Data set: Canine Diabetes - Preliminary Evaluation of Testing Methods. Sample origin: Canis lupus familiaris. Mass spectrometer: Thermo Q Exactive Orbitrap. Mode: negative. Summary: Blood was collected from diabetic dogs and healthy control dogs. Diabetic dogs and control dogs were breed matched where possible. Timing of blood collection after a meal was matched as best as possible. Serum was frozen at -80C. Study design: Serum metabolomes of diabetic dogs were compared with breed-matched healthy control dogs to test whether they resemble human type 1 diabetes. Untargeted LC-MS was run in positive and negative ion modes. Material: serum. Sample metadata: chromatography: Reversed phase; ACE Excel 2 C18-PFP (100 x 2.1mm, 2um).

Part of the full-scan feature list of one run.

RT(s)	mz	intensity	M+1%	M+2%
617	213.113	4.7e5	13	-
617	244.995	1.0e5	-	-
617	235.095	6.6e4	-	-
617	264.013	5.0e4	-	-
617	528.294	3.7e4	-	-
618	169.123	6.3e4	-	-
619	271.155	1.9e5	-	-
619	185.118	5.5e4	-	-
620	225.113	2.4e5	12	-
620	148.052	8.5e4	-	-
620	113.035	6.0e4	-	-
620	405.205	2.0e5	24	41
620	209.085	1.9e5	8	-
620	169.087	1.4e5	-	-
620	325.202	9.8e4	-	-
620	499.186	7.9e4	-	-
620	505.203	7.3e4	-	-
620	195.102	5.7e4	-	-
621	264.033	9.5e4	13	-
621	265.108	4.4e4	-	-
623	180.973	3.4e5	-	-
623	449.276	1.2e5	-	-
623	349.169	4.2e4	-	-
624	92.928	5.8e4	-	-
625	211.098	2.4e5	-	-
625	373.169	1.9e5	19	41
625	229.054	1.5e5	10	-
625	201.113	4.8e4	-	-
626	213.113	8.1e4	-	-
626	237.111	6.8e4	-	-
627	237.077	2.0e5	17	-
627	223.098	1.6e5	-	-
627	193.087	7.0e4	-	-
627	316.117	4.3e4	26	-
628	102.957	4.7e5	-	-
628	449.276	4.7e5	26	-
628	439.247	1.6e5	-	-
628	249.022	5.4e4	-	-
628	441.244	5.3e4	-	-
629	253.108	3.9e5	-	-
629	151.040	1.1e5	-	-
629	94.925	4.0e4	-	-
630	227.129	1.5e5	14	-
631	329.233	2.7e5	19	-
631	353.233	2.2e5	-	-
631	301.072	9.4e4	-	-
631	290.159	4.5e4	-	-
632	287.140	4.8e5	18	-
632	254.979	1.6e5	12	9
632	193.064	9.0e4	-	-
632	355.127	3.7e4	-	-
633	181.087	3.5e5	11	-
633	310.164	1.9e5	-	-
633	173.118	1.4e5	-	-
633	180.079	5.0e4	-	-
633	327.127	4.2e4	-	-
634	367.140	1.0e5	19	-
635	391.189	1.7e5	21	-
635	225.023	8.1e4	-	-
635	316.122	5.0e4	-	-
635	257.176	4.1e4	-	-
635	237.023	4.0e4	-	-
635	439.247	1.6e5	21	33
635	225.113	8.8e4	-	-
635	210.041	6.5e4	-	-
635	183.102	4.0e4	-	-
636	111.020	6.7e4	-	-
636	175.062	4.5e4	-	-
636	123.056	3.9e4	-	-
637	223.098	5.9e4	-	-
637	95.025	5.2e4	-	-
637	248.129	3.7e4	-	-
638	169.087	1.1e5	12	-
639	236.129	2.4e5	11	-
639	566.277	1.4e5	32	7
639	209.118	5.4e4	-	-
639	267.087	4.4e4	-	-
641	254.093	1.8e5	-	-
641	229.054	5.3e4	-	-
641	361.127	3.1e5	-	-
641	177.092	2.7e5	-	-
641	373.169	1.0e5	21	-
641	146.966	9.0e4	-	-
641	197.963	8.2e4	-	-
641	141.092	5.9e4	-	-
641	162.068	5.0e4	-	-
641	514.284	3.8e4	-	-
641	237.113	3.6e4	-	-
642	295.154	9.2e4	-	-
643	109.041	2.7e5	-	-
643	122.036	1.7e5	-	-
643	163.063	1.1e5	7	-
643	157.087	1.0e5	-	-
643	124.052	9.8e4	-	-
643	134.036	9.1e4	-	-
643	120.057	9.0e4	-	-
643	130.041	8.9e4	-	-
643	121.052	6.8e4	-	-
643	108.020	6.2e4	-	-
643	193.025	6.2e4	-	-
643	140.047	6.2e4	-	-
643	132.057	6.0e4	-	-
643	133.052	4.7e4	-	-
643	150.067	3.7e4	-	-
644	227.129	3.4e5	12	-
644	136.052	1.4e5	-	-
644	110.036	1.3e5	-	-
644	369.156	5.9e4	-	-
644	118.041	5.9e4	-	-
644	91.030	4.1e4	-	-
645	92.025	2.1e5	6	-
645	225.150	1.3e5	-	-
646	437.215	1.2e5	-	-
646	405.205	6.2e4	-	-
647	270.113	8.8e4	-	-
647	283.155	4.7e4	-	-
648	566.277	4.1e5	31	10
648	249.023	9.8e4	19	-
648	351.217	7.0e4	-	-
648	628.247	6.8e4	31	-
648	556.249	6.2e4	31	40
648	634.264	5.5e4	34	-
649	241.144	4.0e4	-	-
649	407.174	3.7e4	-	-
649	496.274	4.4e4	32	-
650	265.017	2.0e5	12	-
650	324.903	1.2e5	16	25
650	169.087	8.4e4	-	-
651	134.007	1.1e5	-	-
651	259.064	9.1e4	-	-
651	313.119	7.2e4	-	-
651	126.905	5.8e4	-	-
652	265.108	6.8e4	-	-
652	378.070	4.0e4	-	-
653	366.114	4.4e5	13	-
653	360.098	4.4e5	16	-
653	229.144	3.7e5	-	-
653	461.287	3.2e5	-	-
653	315.117	2.9e5	18	-
653	276.145	2.7e5	-	-
653	290.095	1.8e5	-	-
653	157.064	1.6e5	-	-
653	266.116	1.3e5	-	-
653	326.128	1.3e5	-	-
653	376.070	1.2e5	-	-
653	84.081	1.1e5	-	-
653	428.085	1.1e5	-	-
653	303.135	8.1e4	-	-
653	314.184	7.9e4	-	-
653	356.086	7.0e4	-	-
653	328.116	6.9e4	-	-
653	356.013	6.4e4	-	-
653	397.166	6.4e4	-	-
653	350.069	5.4e4	-	-
653	434.102	5.3e4	-	-
653	444.058	4.3e4	-	-
653	268.113	3.8e4	-	-
653	251.127	3.7e4	-	-
654	263.002	8.7e4	-	-
654	251.038	5.6e4	-	-
654	489.103	4.6e4	-	-
654	119.025	3.7e4	-	-
654	187.134	1.5e5	-	-
654	369.155	8.3e4	-	-
654	261.022	3.8e4	-	-
655	293.012	1.8e5	16	-
655	119.947	1.3e5	-	-
655	289.104	1.2e5	-	-
655	309.171	8.3e4	-	-
656	347.171	1.8e5	-	-
656	170.944	6.9e4	-	-
656	213.113	6.0e4	-	-
657	397.220	3.5e5	21	-
657	129.976	1.9e5	-	-
657	365.210	1.4e5	-	-
657	459.191	5.8e4	-	-
658	341.142	1.2e5	19	-
658	301.166	4.0e4	-	-
658	203.129	3.9e4	-	-
659	251.127	3.8e4	-	-
660	229.144	3.1e5	-	-
660	624.313	8.0e4	-	-
660	395.182	7.1e4	-	-
660	558.331	5.4e4	-	-
660	546.297	5.2e4	-	-
661	213.113	3.8e4	-	-
663	152.035	3.7e4	-	-
663	353.233	3.6e4	-	-
664	397.220	3.8e5	20	-
664	449.276	3.2e5	26	5
664	365.210	1.5e5	-	-
664	439.247	1.3e5	21	31
664	465.208	6.1e4	-	-
664	367.207	5.8e4	-	-
664	387.192	5.4e4	-	-
665	403.270	5.5e4	-	-
665	173.118	5.0e4	-	-
666	146.939	4.4e5	-	-
666	102.949	6.7e4	-	-
666	188.933	4.2e4	-	-
